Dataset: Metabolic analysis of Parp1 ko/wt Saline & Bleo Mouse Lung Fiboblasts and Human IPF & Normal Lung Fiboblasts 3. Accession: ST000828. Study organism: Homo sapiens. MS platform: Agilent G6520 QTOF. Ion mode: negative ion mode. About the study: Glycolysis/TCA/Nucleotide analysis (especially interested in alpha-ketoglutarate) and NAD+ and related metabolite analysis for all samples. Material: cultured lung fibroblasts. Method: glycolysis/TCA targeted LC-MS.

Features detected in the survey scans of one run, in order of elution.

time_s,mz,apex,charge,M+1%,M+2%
1647,211.930,5.5e2,-,-,-
1647,419.003,5.2e2,-,-,-
1647,276.931,5.1e2,-,-,-
1647,309.173,5.0e2,-,-,-
1649,235.109,4.5e2,-,-,-
1650,255.822,7.9e2,-,-,-
1650,176.984,5.4e2,-,-,-
1651,271.157,1.1e3,-,-,-
1651,136.891,4.8e2,-,-,-
1652,984.003,1.2e3,-,-,-
1652,121.030,7.0e2,-,-,-
1652,513.298,6.5e2,-,-,-
1652,423.089,6.1e2,-,-,-
1652,253.220,6.1e2,-,-,-
1652,199.165,4.8e2,-,-,-
1653,982.372,6.4e2,-,-,-
1653,225.077,4.7e2,-,-,-
1654,312.170,5.9e2,-,-,-
1654,219.846,5.2e2,-,-,-
1654,223.018,5.1e2,-,-,-
1655,257.927,6.5e2,-,-,-
1655,269.245,5.1e2,-,-,-
1656,116.968,8.7e2,-,-,-
1656,209.064,6.6e2,-,-,-
1656,968.995,5.6e2,-,-,-
1657,310.900,8.1e2,-,-,-
1657,1034.996,5.8e2,-,-,-
1657,380.990,4.9e2,-,-,-
1658,287.911,7.6e2,-,-,-
1658,489.281,7.5e2,-,-,-
1658,332.919,7.3e2,-,-,-
1658,261.129,4.5e2,-,-,-
1659,978.972,7.0e2,-,-,-
1659,174.057,6.3e2,-,-,-
1659,331.918,5.4e2,-,-,-
1659,279.229,5.3e2,-,-,-
1660,284.267,1.1e3,-,-,-
1660,755.984,8.0e2,-,-,-
1660,663.345,4.5e2,-,-,-
1661,156.945,6.8e2,-,-,-
1661,310.902,6.4e2,-,-,-
1661,219.841,5.1e2,-,-,-
1661,345.087,5.0e2,-,-,-
1662,248.044,9.7e2,-,-,-
1662,212.923,5.8e2,-,-,-
1662,211.928,5.6e2,-,-,-
1662,259.919,5.1e2,-,-,-
1662,999.007,4.8e2,-,-,-
1663,339.028,6.7e2,-,-,-
1663,884.008,5.1e2,-,-,-
1664,292.891,9.7e2,-,-,-
1664,909.052,5.3e2,-,-,-
1665,219.844,6.5e2,-,-,-
1666,364.888,8.6e2,-,-,-
1666,214.914,5.0e2,-,-,-
1667,311.910,5.2e2,-,-,-
1667,380.985,5.1e2,-,-,-
1668,171.139,1.0e3,-,-,-
1668,351.217,7.7e2,-,-,-
1668,274.051,7.5e2,-,-,-
1668,174.058,6.3e2,-,-,-
1668,329.922,4.6e2,-,-,-
1668,515.284,4.6e2,-,-,-
1669,250.977,6.7e2,-,-,-
1669,796.023,5.0e2,-,-,-
1669,994.034,4.7e2,-,-,-
1669,366.882,4.5e2,-,-,-
1670,134.895,8.1e2,-,-,-
1670,130.087,6.3e2,-,-,-
1670,269.246,6.2e2,-,-,-
1670,1008.011,5.4e2,-,-,-
1671,271.085,5.4e2,-,-,-
1672,227.202,1.2e3,-,-,-
1672,257.819,9.7e2,-,-,-
1672,259.920,6.6e2,-,-,-
1672,171.100,6.5e2,-,-,-
1674,134.894,1.1e3,-,-,-
1674,174.988,6.7e2,-,-,-
1674,603.957,5.7e2,-,-,-
1674,513.292,5.1e2,-,-,-
1674,897.016,5.0e2,-,-,-
1675,635.355,4.6e2,-,-,-
1676,253.215,9.2e2,-,-,-
1676,299.004,7.3e2,-,-,-
1676,728.992,7.0e2,-,-,-
1676,909.047,5.1e2,-,-,-
1676,882.031,4.6e2,-,-,-
1676,192.957,4.5e2,-,-,-
1677,339.034,6.2e2,-,-,-
1678,325.018,9.1e2,-,-,-
1678,1063.016,5.0e2,-,-,-
1678,171.100,4.5e2,-,-,-
1679,265.146,9.1e2,-,-,-
1679,287.910,6.5e2,-,-,-
1679,423.090,6.3e2,-,-,-
1679,1080.015,4.5e2,-,-,-
1680,223.018,6.2e2,-,-,-
1680,176.986,5.9e2,-,-,-
1680,380.979,5.4e2,-,-,-
1680,693.970,5.4e2,-,-,-
1680,280.982,4.5e2,-,-,-
1681,351.221,5.2e2,-,-,-
1681,195.033,4.9e2,-,-,-
1681,214.914,4.9e2,-,-,-
1682,489.277,5.8e2,-,-,-
1682,249.158,5.3e2,-,-,-
1682,271.085,4.5e2,-,-,-
1683,248.042,9.2e2,-,-,-
1683,332.917,7.0e2,-,-,-
1683,1007.993,5.7e2,-,-,-
1683,212.932,5.6e2,-,-,-
1683,276.932,5.5e2,-,-,-
1684,257.924,8.8e2,-,-,-
1684,186.973,6.4e2,-,-,-
1684,276.928,6.0e2,-,-,-
1685,208.072,1.0e3,-,-,-
1685,265.148,1.0e3,-,-,-
1685,249.974,5.2e2,-,-,-
1685,192.071,4.7e2,-,-,-
1686,268.153,4.7e2,-,-,-
1686,225.077,4.5e2,-,-,-
1687,311.907,7.4e2,-,-,-
1687,199.170,5.8e2,-,-,-
1687,313.909,5.2e2,-,-,-
1687,352.857,4.8e2,-,-,-
1688,272.880,6.4e2,-,-,-
1688,212.927,5.0e2,-,-,-
1689,299.003,9.4e2,-,-,-
1689,314.907,7.7e2,-,-,-
1691,263.051,8.5e2,-,-,-
1691,195.034,5.5e2,-,-,-
1691,485.134,4.5e2,-,-,-
1692,796.024,5.7e2,-,-,-
1692,174.059,5.1e2,-,-,-
1692,260.917,4.8e2,-,-,-
1693,274.053,7.2e2,-,-,-
1693,1046.005,6.2e2,-,-,-
1693,211.063,6.2e2,-,-,-
1693,357.931,6.0e2,-,-,-
1694,417.071,6.4e2,-,-,-
1695,969.007,5.9e2,-,-,-
1695,433.292,4.7e2,-,-,-
1697,171.138,1.1e3,-,-,-
1700,199.168,7.3e2,-,-,-
1700,112.985,5.2e2,-,-,-
1700,757.978,4.6e2,-,-,-
1701,212.930,6.3e2,-,-,-
1702,294.181,5.3e2,-,-,-
1702,299.000,5.1e2,-,-,-
1702,380.982,5.1e2,-,-,-
1703,1034.988,7.6e2,-,-,-
1703,327.014,5.0e2,-,-,-
1703,331.919,4.5e2,-,-,-
1704,314.904,7.2e2,-,-,-
1704,136.890,5.8e2,-,-,-
1704,274.049,5.7e2,-,-,-
1704,994.027,4.9e2,-,-,-
1705,331.915,6.3e2,-,-,-
1705,171.102,6.2e2,-,-,-
1705,339.029,5.3e2,-,-,-
1705,269.247,5.2e2,-,-,-
1705,709.944,5.0e2,-,-,-
1705,249.974,5.0e2,-,-,-
1706,253.220,1.1e3,-,-,-
1706,1008.005,6.8e2,-,-,-
1706,989.010,4.8e2,-,-,-
1706,423.088,4.6e2,-,-,-
1708,259.920,6.5e2,-,-,-
1708,279.230,5.8e2,-,-,-
1709,287.910,7.2e2,-,-,-
1709,297.241,4.5e2,-,-,-
1710,978.977,7.5e2,-,-,-
1710,856.981,7.3e2,-,-,-
1710,263.055,7.3e2,-,-,-
1710,130.089,5.3e2,-,-,-
1710,212.932,5.2e2,-,-,-
1710,999.010,4.8e2,-,-,-
1711,121.031,9.1e2,-,-,-
1711,332.913,7.2e2,-,-,-
1711,305.022,5.4e2,-,-,-
1711,882.024,4.6e2,-,-,-
1712,284.270,9.7e2,-,-,-
1712,292.888,7.1e2,-,-,-
1713,211.060,6.4e2,-,-,-
1713,470.257,4.6e2,-,-,-
1714,1080.010,7.4e2,-,-,-
1714,487.284,6.4e2,-,-,-
1714,214.915,5.0e2,-,-,-
1714,285.044,4.7e2,-,-,-
1715,417.073,6.6e2,-,-,-
1715,129.093,5.3e2,-,-,-
1715,897.018,5.0e2,-,-,-
1716,312.172,6.3e2,-,-,-
1716,225.080,4.6e2,-,-,-
1717,332.916,7.6e2,-,-,-
1717,259.922,5.7e2,-,-,-
1718,176.986,6.6e2,-,-,-
1718,1007.989,6.2e2,-,-,-
1719,113.020,5.1e2,-,-,-
1720,212.926,5.1e2,-,-,-
1720,130.085,4.6e2,-,-,-
1721,199.167,6.3e2,-,-,-
1721,271.087,6.2e2,-,-,-
1721,257.237,5.3e2,-,-,-
1722,156.944,6.3e2,-,-,-
1722,271.083,4.6e2,-,-,-
1723,1008.003,9.1e2,-,-,-
1723,199.170,8.8e2,-,-,-
1723,292.890,6.7e2,-,-,-
1723,225.078,6.4e2,-,-,-
1723,274.053,6.2e2,-,-,-
1723,347.007,4.8e2,-,-,-
1723,174.059,4.5e2,-,-,-
1725,174.988,8.3e2,-,-,-
1725,287.913,6.6e2,-,-,-
1725,339.031,6.0e2,-,-,-
1725,313.911,4.6e2,-,-,-
1726,325.014,7.3e2,-,-,-
1726,195.031,6.2e2,-,-,-
1726,152.935,5.3e2,-,-,-
1726,270.932,5.0e2,-,-,-
1726,181.001,5.0e2,-,-,-
1726,725.522,4.5e2,-,-,-
1727,177.040,7.6e2,-,-,-
1727,209.066,7.5e2,-,-,-
1727,882.017,4.7e2,-,-,-
1728,116.073,6.3e2,-,-,-
1728,449.098,4.6e2,-,-,-
1728,255.817,4.6e2,-,-,-
1729,248.042,8.4e2,-,-,-
1729,269.246,6.5e2,-,-,-
1729,250.038,4.8e2,-,-,-
1730,978.976,9.1e2,-,-,-
1731,263.055,8.3e2,-,-,-
1731,274.048,6.1e2,-,-,-
1731,260.918,4.6e2,-,-,-
1732,171.102,6.5e2,-,-,-
1732,347.009,5.1e2,-,-,-
1732,357.933,4.8e2,-,-,-
1734,183.005,5.3e2,-,-,-
1735,143.108,1.0e3,-,-,-
1735,129.091,5.6e2,-,-,-
1735,257.241,4.8e2,-,-,-
1736,274.052,7.7e2,-,-,-
1736,968.999,5.6e2,-,-,-
1736,487.283,6.1e2,-,-,-
1736,305.022,5.5e2,-,-,-
1736,311.908,4.9e2,-,-,-
1736,709.942,4.8e2,-,-,-
1736,485.126,4.7e2,-,-,-
1737,130.088,5.0e2,-,-,-
1737,113.019,4.9e2,-,-,-
1737,828.986,4.8e2,-,-,-
1738,121.030,1.0e3,-,-,-
1738,248.043,1.0e3,-,-,-
1738,435.086,7.6e2,-,-,-
1738,299.004,6.4e2,-,-,-
1738,225.078,5.6e2,-,-,-
1738,255.822,5.3e2,-,-,-
1738,423.096,4.6e2,-,-,-
1739,271.154,9.3e2,-,-,-
1739,177.037,7.4e2,-,-,-
1739,257.236,5.3e2,-,-,-
1739,380.984,5.2e2,-,-,-
1739,313.905,4.9e2,-,-,-
1739,352.851,4.9e2,-,-,-
1740,325.020,8.4e2,-,-,-
1740,236.174,5.8e2,-,-,-
1741,272.882,7.3e2,-,-,-
1741,176.984,6.6e2,-,-,-
1742,155.946,6.4e2,-,-,-
1742,223.017,6.2e2,-,-,-
1742,339.031,4.8e2,-,-,-
1743,249.972,5.5e2,-,-,-
1744,581.955,1.2e3,-,-,-
1744,325.180,9.2e2,-,-,-
1744,174.058,4.9e2,-,-,-
1745,269.243,5.8e2,-,-,-
1745,151.047,5.3e2,-,-,-
1746,298.999,7.6e2,-,-,-
1746,199.166,6.0e2,-,-,-
1747,156.945,4.9e2,-,-,-
1748,233.926,8.7e2,-,-,-
1748,195.033,6.4e2,-,-,-
1749,284.267,1.1e3,-,-,-
1749,269.247,5.9e2,-,-,-
1749,286.104,5.0e2,-,-,-
1750,253.217,8.9e2,-,-,-
1750,234.924,8.5e2,-,-,-
1750,897.018,5.6e2,-,-,-
1750,882.023,4.5e2,-,-,-
1751,270.938,4.9e2,-,-,-
1752,116.970,9.7e2,-,-,-
1752,257.923,7.0e2,-,-,-
1752,150.934,5.7e2,-,-,-
1753,299.003,8.7e2,-,-,-
1753,274.048,6.2e2,-,-,-
1753,297.244,4.9e2,-,-,-
1754,199.169,8.1e2,-,-,-
1754,129.090,6.9e2,-,-,-
1754,257.819,4.7e2,-,-,-
1755,271.157,8.3e2,-,-,-
1755,312.171,6.6e2,-,-,-
1755,212.929,4.7e2,-,-,-
1755,313.908,4.6e2,-,-,-
1756,292.892,6.1e2,-,-,-
1756,250.039,5.0e2,-,-,-
1756,994.021,4.8e2,-,-,-
1757,417.073,7.3e2,-,-,-
1758,487.289,6.4e2,-,-,-
1758,156.945,5.8e2,-,-,-
1759,171.100,5.9e2,-,-,-
1759,345.090,4.8e2,-,-,-
1760,233.922,7.3e2,-,-,-
1760,249.973,5.7e2,-,-,-
1760,280.981,5.3e2,-,-,-
1760,259.917,5.2e2,-,-,-
1761,257.240,5.5e2,-,-,-
1762,116.968,9.9e2,-,-,-
1762,1007.991,7.8e2,-,-,-
1762,325.016,6.8e2,-,-,-
1762,187.096,6.2e2,-,-,-
1762,796.019,5.2e2,-,-,-
1762,257.817,5.0e2,-,-,-
1762,347.008,4.9e2,-,-,-
1762,884.007,4.7e2,-,-,-
1763,211.065,5.6e2,-,-,-
1764,195.037,6.4e2,-,-,-
1764,112.985,5.3e2,-,-,-
1764,339.034,4.6e2,-,-,-
1765,287.910,7.4e2,-,-,-
1765,339.027,6.1e2,-,-,-
1766,248.041,1.1e3,-,-,-
1766,325.021,6.8e2,-,-,-
1766,279.232,6.1e2,-,-,-
1766,234.002,4.5e2,-,-,-
1767,417.077,7.3e2,-,-,-
1767,199.173,6.7e2,-,-,-
1767,351.218,4.8e2,-,-,-
1768,174.990,5.7e2,-,-,-
1768,209.065,5.6e2,-,-,-
1769,435.081,9.9e2,-,-,-
1769,423.090,5.6e2,-,-,-
1769,183.005,4.9e2,-,-,-
1769,280.976,4.6e2,-,-,-
1770,265.148,1.1e3,-,-,-
1770,329.096,5.2e2,-,-,-
1770,968.995,4.6e2,-,-,-
1771,176.987,6.4e2,-,-,-
1772,209.069,6.6e2,-,-,-
1772,255.822,5.8e2,-,-,-
1773,223.018,5.4e2,-,-,-
1773,364.889,4.8e2,-,-,-
1774,757.979,4.8e2,-,-,-
1775,417.073,6.1e2,-,-,-
1776,271.159,8.3e2,-,-,-
1776,314.903,7.1e2,-,-,-
1776,969.007,6.0e2,-,-,-
1776,487.294,4.5e2,-,-,-
1777,989.004,4.9e2,-,-,-
1778,332.914,8.1e2,-,-,-
1778,223.021,6.6e2,-,-,-
1778,211.064,5.1e2,-,-,-
1778,250.037,5.1e2,-,-,-
1779,284.268,1.1e3,-,-,-
1779,177.042,7.7e2,-,-,-
1780,151.049,7.4e2,-,-,-
1780,693.970,6.8e2,-,-,-
1780,305.019,6.5e2,-,-,-
1780,150.935,5.7e2,-,-,-
1780,174.056,4.6e2,-,-,-
1780,195.035,4.5e2,-,-,-
1781,691.970,1.1e3,-,-,-
1781,608.103,5.6e2,-,-,-
1781,725.522,4.8e2,-,-,-
1782,312.905,1.1e3,-,-,-
1782,249.974,6.2e2,-,-,-
1782,152.933,6.1e2,-,-,-
1783,940.999,6.1e2,-,-,-
1784,435.083,1.0e3,-,-,-
1784,209.070,6.9e2,-,-,-
1784,129.089,5.4e2,-,-,-
1784,276.932,5.2e2,-,-,-
1784,195.030,5.0e2,-,-,-
1785,116.072,5.6e2,-,-,-
1786,176.985,8.4e2,-,-,-
1788,248.044,9.8e2,-,-,-
1788,121.031,9.6e2,-,-,-
1788,999.015,5.5e2,-,-,-
1789,257.237,7.0e2,-,-,-
1789,279.234,5.9e2,-,-,-
1790,417.074,6.7e2,-,-,-
1790,130.086,5.5e2,-,-,-
1791,312.169,6.1e2,-,-,-
1791,331.916,4.5e2,-,-,-
1792,1046.007,7.1e2,-,-,-
1792,298.999,6.7e2,-,-,-
1792,325.018,6.0e2,-,-,-
1793,174.955,8.6e2,-,-,-
1794,173.957,9.0e2,-,-,-
